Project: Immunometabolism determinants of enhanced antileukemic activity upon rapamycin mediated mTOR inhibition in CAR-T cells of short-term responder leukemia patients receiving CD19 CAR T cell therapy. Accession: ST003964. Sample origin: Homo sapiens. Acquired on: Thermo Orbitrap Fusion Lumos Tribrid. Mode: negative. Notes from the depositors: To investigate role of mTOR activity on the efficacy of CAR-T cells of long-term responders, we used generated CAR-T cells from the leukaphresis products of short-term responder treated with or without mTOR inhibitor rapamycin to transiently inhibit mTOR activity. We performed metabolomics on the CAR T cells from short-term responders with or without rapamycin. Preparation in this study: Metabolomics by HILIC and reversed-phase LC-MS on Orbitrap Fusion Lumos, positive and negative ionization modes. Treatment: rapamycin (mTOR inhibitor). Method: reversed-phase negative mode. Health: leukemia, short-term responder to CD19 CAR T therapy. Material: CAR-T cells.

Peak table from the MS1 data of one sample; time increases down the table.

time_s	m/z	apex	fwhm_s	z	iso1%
657	229.1081	4.1e5	6	1	11
657	261.0356	1.6e5	8	-	-
657	315.9888	1.5e5	7	-	-
657	270.9912	7.0e4	8	-	-
658	200.1292	2.0e5	5	-	-
658	239.0538	2.0e5	8	-	-
658	313.1293	7.9e4	71	-	-
659	128.0798	7.6e4	7	-	-
659	333.1556	1.5e5	35	-	-
659	157.0871	1.2e5	13	-	-
660	231.1238	2.7e5	5	-	-
662	163.0401	8.7e4	8	-	-
662	265.8508	1.1e5	165	-	-
662	193.0506	9.9e4	14	-	-
664	199.0976	3.2e5	10	-	-
664	343.1012	1.4e5	4	-	-
664	103.0401	1.1e5	6	-	-
664	275.1134	9.3e4	6	-	-
665	343.1398	3.3e5	9	1	17
665	255.1238	1.4e5	12	-	-
665	155.1078	7.4e4	22	-	-
665	244.1554	6.6e4	4	-	-
666	173.0819	5.4e5	6	1	10
666	295.1188	7.5e4	6	-	-
667	317.1607	1.5e5	121	-	-
668	390.2136	7.4e4	4	-	-
669	301.1294	7.5e4	95	-	-
669	317.1971	7.3e4	46	-	-
670	125.0972	2.4e5	5	-	-
670	231.1058	7.2e4	44	-	-
670	118.9268	6.7e4	9	-	-
670	209.0795	6.4e5	5	1	10
670	297.1344	2.7e5	6	1	16
670	277.0669	1.3e5	4	-	-
670	285.1342	1.3e5	49	-	-
670	332.0202	1.2e5	4	-	-
670	407.1925	1.2e5	25	-	-
671	256.1554	1.1e5	5	-	-
671	253.1081	9.4e4	19	-	-
672	309.9634	3.5e5	6	1	15
672	299.9346	1.9e5	5	-	-
672	247.9631	1.3e5	6	-	-
672	359.9457	1.0e5	4	-	-
672	169.0870	1.0e5	26	-	-
672	317.1243	8.2e4	8	-	-
672	289.9058	7.8e4	4	-	-
672	287.1500	7.5e4	72	-	-
672	349.9168	7.2e4	4	-	-
672	158.9875	7.2e4	91	-	-
673	180.9917	1.1e5	29	-	-
673	144.0455	7.4e4	9	-	-
673	301.9316	6.9e4	4	-	-
673	258.1710	9.3e4	4	-	-
673	347.1712	8.0e4	70	-	-
674	310.9311	8.8e4	161	-	-
675	255.0873	1.9e5	7	-	-
675	197.0819	1.3e5	32	-	-
675	118.9267	7.3e4	7	-	-
675	229.1081	3.3e5	7	-	-
676	231.1238	1.3e5	7	-	-
676	269.1029	1.3e5	9	-	-
676	361.1505	8.8e4	18	-	-
676	267.1235	7.8e4	24	-	-
677	221.0819	6.7e4	5	-	-
678	257.1030	1.7e5	27	-	-
678	195.1027	8.6e4	9	-	-
678	259.1186	2.4e5	18	-	-
678	211.0975	1.4e5	9	-	-
678	327.1450	8.6e4	81	-	-
678	284.9804	7.2e4	42	-	-
678	335.8910	6.8e4	141	-	-
679	225.1133	7.8e4	49	-	-
680	189.0953	1.9e5	40	-	-
681	138.0197	3.1e5	20	-	-
681	249.0748	1.1e5	5	-	-
681	139.1128	1.0e5	5	-	-
681	375.1658	1.0e5	31	-	-
681	275.1499	1.2e5	9	-	-
681	183.1026	1.2e5	7	-	-
681	180.9921	8.9e4	9	-	-
682	223.0284	2.9e5	4	-	-
682	241.0390	7.5e4	3	-	-
683	243.1238	4.5e5	6	1	13
684	151.0764	2.1e5	5	-	-
684	205.0292	1.4e5	67	-	-
684	155.0126	8.2e4	57	-	-
684	168.0303	7.3e4	9	-	-
684	214.1448	7.1e5	5	1	12
685	245.1394	2.5e5	6	-	-
686	378.9183	6.8e4	126	-	-
686	240.1605	3.6e5	5	1	15
687	375.0301	1.6e5	6	-	-
687	219.0084	1.1e5	68	-	-
687	421.0350	9.2e4	6	-	-
687	159.1027	7.2e4	10	-	-
687	215.1288	1.9e5	8	-	-
687	191.0134	1.9e5	143	-	-
688	145.0870	2.2e5	8	-	-
688	129.9758	7.4e4	159	-	-
688	289.1293	7.2e4	98	-	-
689	371.0591	1.2e5	5	-	-
689	193.0870	1.2e5	7	-	-
689	162.9989	2.5e5	65	-	-
689	220.1042	2.3e5	4	-	-
689	258.1710	1.8e5	5	-	-
689	179.0714	9.0e4	6	-	-
690	226.9949	6.9e5	74	-	-
690	186.9824	1.4e5	52	-	-
690	315.1450	1.1e5	124	-	-
690	379.1973	8.3e4	36	-	-
691	301.2021	2.5e5	13	-	-
691	137.0244	1.7e5	15	-	-
691	233.1215	1.6e5	42	-	-
691	269.1393	1.3e5	41	-	-
691	245.1214	9.2e4	42	-	-
691	375.8778	7.5e4	154	-	-
691	217.0423	7.0e4	3	-	-
691	449.2028	6.9e4	5	-	-
691	212.9792	1.0e5	58	-	-
691	523.2759	7.3e4	17	-	-
692	247.1371	1.8e5	42	-	-
693	242.9435	1.5e5	208	-	-
693	384.9354	6.6e4	100	-	-
694	213.1132	2.1e5	10	-	-
694	166.9935	8.4e4	37	-	-
694	299.1500	1.5e5	120	-	-
694	121.0444	1.2e5	216	-	-
694	146.9612	1.0e5	180	-	-
694	295.1187	7.4e4	7	-	-
694	355.0644	6.7e4	4	-	-
694	192.9908	6.6e4	5	-	-
695	206.9886	4.9e5	20	-	-
695	188.9979	3.0e5	219	-	-
695	273.1342	2.2e5	86	-	-
695	167.0714	9.4e4	11	-	-
695	345.2283	8.9e4	5	-	-
696	211.0000	6.2e5	36	-	-
696	155.0714	2.5e5	9	-	-
696	147.0063	1.2e5	77	-	-
696	211.1339	1.1e5	22	-	-
696	231.1602	8.1e4	7	-	-
696	153.0921	7.3e4	38	-	-
696	185.0819	1.9e5	47	-	-
696	146.9660	7.9e4	114	-	-
696	272.1866	6.7e4	3	-	-
697	281.1395	7.4e4	5	-	-
697	223.0284	4.5e5	4	-	-
697	196.9844	2.1e5	42	-	-
697	241.0391	7.7e4	3	-	-
697	437.2393	6.8e4	45	-	-
698	223.0953	4.8e5	4	-	-
698	171.1027	2.8e5	8	-	-
698	139.1129	1.1e5	6	-	-
698	183.1027	9.0e4	5	-	-
698	346.0358	6.5e4	3	-	-
700	199.0000	1.5e5	33	-	-
701	168.9894	3.5e5	58	-	-
701	191.1078	2.6e5	5	-	-
701	389.1816	1.2e5	42	-	-
701	253.1081	1.1e5	6	-	-
701	361.1504	9.2e4	13	-	-
701	328.9039	7.1e4	40	-	-
701	433.2080	7.0e4	58	-	-
701	173.0031	2.2e5	62	-	-
701	273.0965	1.7e5	5	-	-
703	187.0188	1.6e5	65	-	-
703	135.0063	1.4e5	50	-	-
703	253.0304	7.8e4	67	-	-
704	159.1027	1.7e5	6	-	-
704	345.1554	1.5e5	64	-	-
704	193.0094	2.7e5	36	-	-
704	350.0128	2.2e5	5	-	-
704	339.9837	1.2e5	4	-	-
704	289.1656	1.0e5	4	-	-
704	322.0181	7.4e4	2	-	-
704	192.9920	7.3e4	10	-	-
704	433.2445	6.8e4	33	-	-
704	329.9551	6.7e4	3	-	-
705	313.1657	1.8e5	130	-	-
705	236.9989	1.6e5	105	-	-
705	255.0873	9.5e4	11	-	-
706	236.0962	2.0e5	15	-	-
707	245.1758	8.4e4	7	-	-
707	248.9605	1.8e5	224	-	-
707	367.1749	8.3e4	24	-	-
707	273.1706	6.5e4	3	-	-
708	257.1394	5.7e5	5	1	14
708	203.1108	2.4e5	39	-	-
708	256.1554	8.0e4	11	-	-
708	219.0449	6.8e4	32	-	-
708	331.1399	7.1e4	101	-	-
708	515.0160	6.8e4	16	-	-
709	259.1549	2.8e5	7	-	-
710	254.1762	4.6e5	5	-	-
710	279.1234	2.5e5	5	-	-
710	296.1481	1.8e5	4	-	-
710	221.0819	8.9e4	6	-	-
710	239.0925	2.3e5	14	-	-
710	207.0074	1.1e5	11	-	-
710	295.1187	8.2e4	3	-	-
711	223.0971	7.6e4	11	-	-
711	359.2075	6.6e4	3	-	-
712	223.0199	3.5e5	88	-	-
712	313.0315	1.5e5	100	-	-
712	403.1974	1.5e5	58	-	-
712	272.1866	1.2e5	4	-	-
712	483.0293	7.4e4	3	-	-
712	387.0271	7.3e4	7	-	-
712	328.9038	7.1e4	7	-	-
712	433.2443	6.6e4	5	-	-
712	277.0301	9.8e4	48	-	-
713	239.1289	8.1e4	13	-	-
713	246.9833	7.1e4	28	-	-
713	325.1657	6.9e4	11	-	-
713	477.0009	6.7e4	13	-	-
714	461.0069	7.1e4	6	-	-
714	164.9969	3.3e5	66	-	-
714	341.1605	1.9e5	6	-	-
714	327.1811	8.3e4	11	-	-
715	129.9364	1.4e5	156	-	-
715	159.0073	1.3e5	117	-	-
715	213.0157	1.2e5	66	-	-
715	283.1184	9.0e4	53	-	-
715	265.1079	7.2e4	5	-	-
716	221.0040	2.9e5	123	-	-
716	311.1501	2.4e5	6	-	-
716	203.0135	1.3e5	88	-	-
716	465.2340	9.2e4	63	-	-
716	541.0136	7.0e4	6	-	-
716	331.1398	6.7e4	4	-	-
716	295.1552	3.5e5	5	-	-
716	238.0847	2.0e5	4	-	-
716	272.9801	1.2e5	72	-	-
716	375.2023	1.0e5	64	-	-
716	163.0015	9.4e4	13	-	-
716	363.1429	8.6e4	4	-	-
716	253.1080	7.2e4	5	-	-
716	459.2235	6.7e4	11	-	-
717	447.0293	8.1e4	5	-	-
717	223.1340	7.5e4	3	-	-
717	243.0063	3.2e5	108	-	-
717	285.0767	1.4e5	4	-	-
717	357.1553	7.6e4	65	-	-
717	445.2444	7.1e4	26	-	-
718	257.0044	4.2e5	143	-	-
718	271.0200	2.6e5	147	-	-
718	237.0356	1.7e5	63	-	-
718	341.1969	1.7e5	87	-	-
718	283.1549	1.5e5	55	-	-
718	309.1713	8.9e4	3	-	-
718	183.0072	8.6e4	53	-	-
718	233.1547	7.0e4	143	-	-
718	509.0072	6.8e4	11	-	-
719	200.9980	2.7e5	76	-	-
719	167.0713	1.4e5	6	-	-
719	245.0232	1.1e5	46	-	-
719	195.1027	7.8e4	3	-	-
719	229.9941	7.4e4	4	-	-
719	359.2076	7.4e4	6	-	-
719	328.9868	6.6e4	5	-	-
719	260.9162	6.5e4	6	-	-
719	211.0975	2.9e5	8	-	-
719	501.0003	8.3e4	14	-	-
720	245.1758	6.9e4	2	-	-
720	208.9843	4.9e5	20	-	-
720	503.0165	7.8e4	6	-	-
720	187.1340	6.9e4	17	-	-
720	347.1712	6.9e4	3	-	-
721	299.0926	2.4e5	4	-	-
721	104.9958	6.9e4	63	-	-
721	369.1914	6.8e4	5	-	-
721	369.0367	6.6e4	6	-	-
722	285.0365	1.1e5	49	-	-
722	287.1500	1.1e5	10	-	-
722	167.0126	9.7e4	44	-	-
722	443.0359	6.9e4	3	-	-
722	231.0065	5.1e5	19	-	-
722	355.1762	9.9e4	57	-	-
722	477.0388	7.0e4	5	-	-
722	362.9912	6.8e4	18	-	-
723	167.1078	1.1e5	6	-	-
723	197.1183	1.1e5	3	-	-
723	118.9269	1.1e5	47	-	-
723	173.1183	8.8e4	3	-	-
723	297.1708	4.5e5	22	1	20
723	237.1110	4.5e5	4	-	-
723	531.0298	8.7e4	4	-	-
723	453.0007	8.4e4	11	-	-
723	157.0082	6.9e4	4	-	-
724	216.9928	2.1e5	37	-	-
724	270.1710	1.7e5	4	-	-
724	459.2239	7.7e4	7	-	-
724	265.0302	1.2e5	64	-	-
724	151.0013	1.1e5	42	-	-
724	240.1606	8.0e4	2	-	-
724	281.1416	7.8e4	6	-	-
724	306.9835	7.3e4	14	-	-
725	176.9979	5.7e5	21	-	-
725	345.0376	1.5e5	79	-	-
725	163.8975	7.3e4	112	-	-
725	393.0388	6.8e4	9	-	-
725	541.0140	6.6e4	7	-	-
725	340.9867	6.6e4	11	-	-
725	173.9262	1.7e5	163	-	-
725	325.1658	8.8e4	8	-	-
725	303.1814	8.6e4	2	-	-
725	493.0133	8.3e4	3	-	-
725	415.2339	8.1e4	54	-	-
726	253.1080	1.7e5	5	-	-
726	371.1709	8.5e4	68	-	-
727	385.1866	8.3e4	7	-	-
727	227.0924	8.2e4	9	-	-
727	511.0232	8.1e4	10	-	-
727	445.2445	7.9e4	5	-	-
727	463.0042	7.5e4	3	-	-
727	357.1553	7.1e4	6	-	-
727	519.0286	6.9e4	13	-	-
727	159.1027	3.1e5	5	-	-
727	217.1265	2.2e5	42	-	-
727	399.0283	9.2e4	12	-	-
727	527.0352	7.3e4	6	-	-
727	481.0325	7.1e4	4	-	-
728	417.2132	2.3e5	12	-	-
728	318.9833	1.1e5	19	-	-
728	429.2130	9.0e4	45	-	-
728	329.0432	6.5e4	3	-	-
728	257.1758	2.5e5	12	-	-
728	323.1501	1.7e5	6	-	-
728	274.0200	1.0e5	30	-	-
728	361.0321	9.2e4	40	-	-
728	359.1711	9.2e4	78	-	-
728	371.2073	8.3e4	4	-	-
729	345.2284	1.4e5	6	-	-
729	549.0199	8.6e4	20	-	-
729	327.1810	8.6e4	6	-	-
729	298.1742	7.8e4	4	-	-
730	250.9948	5.9e5	80	-	-
730	255.0261	4.5e5	72	-	-
730	185.1183	2.0e5	7	-	-
730	132.9909	1.5e5	108	-	-
730	415.0417	9.9e4	12	-	-
730	447.1872	9.4e4	3	-	-
730	400.9880	7.3e4	5	-	-
730	468.9936	7.0e4	3	-	-
730	357.0615	1.8e5	4	-	-
730	224.9793	1.7e5	14	-	-
730	152.0354	1.0e5	5	-	-
730	449.2394	9.1e4	62	-	-
730	449.1503	9.0e4	4	-	-
730	107.0503	8.7e4	2	-	-
731	151.0401	5.8e5	6	-	-
731	271.1550	3.4e5	6	-	-
731	273.1706	2.3e5	5	-	-
731	321.1345	1.4e5	5	-	-
731	525.0199	7.1e4	3	-	-
731	223.0975	1.6e5	6	-	-
731	331.1763	1.2e5	47	-	-
731	485.0257	9.6e4	13	-	-
731	306.9831	9.2e4	7	-	-
731	553.0325	8.7e4	5	-	-
731	285.1341	7.4e4	4	-	-
732	127.0012	8.4e4	145	-	-
732	183.0072	7.5e4	7	-	-
732	329.2334	2.0e5	14	-	-
732	465.2341	7.5e4	5	-	-
733	205.0093	5.9e5	56	-	-
733	310.1638	3.5e5	5	-	-
733	225.0158	1.8e5	33	-	-
733	118.9268	1.2e5	14	-	-
733	264.1580	1.2e5	3	-	-
733	343.1762	9.1e4	51	-	-
733	132.8679	8.8e4	6	-	-
733	459.0293	8.5e4	6	-	-
733	339.1449	8.2e4	18	-	-
733	435.1873	7.9e4	3	-	-
733	269.0818	2.8e5	5	-	-
733	407.1923	7.7e4	5	-	-
734	235.0199	1.6e5	72	-	-
734	239.1289	1.4e5	13	-	-
734	293.1391	9.8e4	6	-	-
734	489.2704	9.7e4	27	-	-
734	515.0355	8.2e4	9	-	-
734	247.0198	2.1e5	69	-	-
734	357.1918	1.5e5	81	-	-
734	210.9825	1.5e5	43	-	-
734	500.9997	1.0e5	6	-	-
734	340.9865	8.3e4	5	-	-
734	229.8743	7.9e4	5	-	-
734	555.0089	7.2e4	4	-	-
734	138.0197	6.7e4	5	-	-
735	383.0349	9.9e4	39	-	-
736	225.1496	3.5e5	5	-	-
736	339.1812	1.2e5	43	-	-
736	166.0510	8.0e4	4	-	-
736	209.0818	3.9e5	4	-	-
736	261.1526	2.1e5	46	-	-
736	345.2282	1.0e5	4	-	-
736	563.0159	9.6e4	8	-	-
736	444.9946	9.0e4	10	-	-
736	260.0044	8.3e4	4	-	-
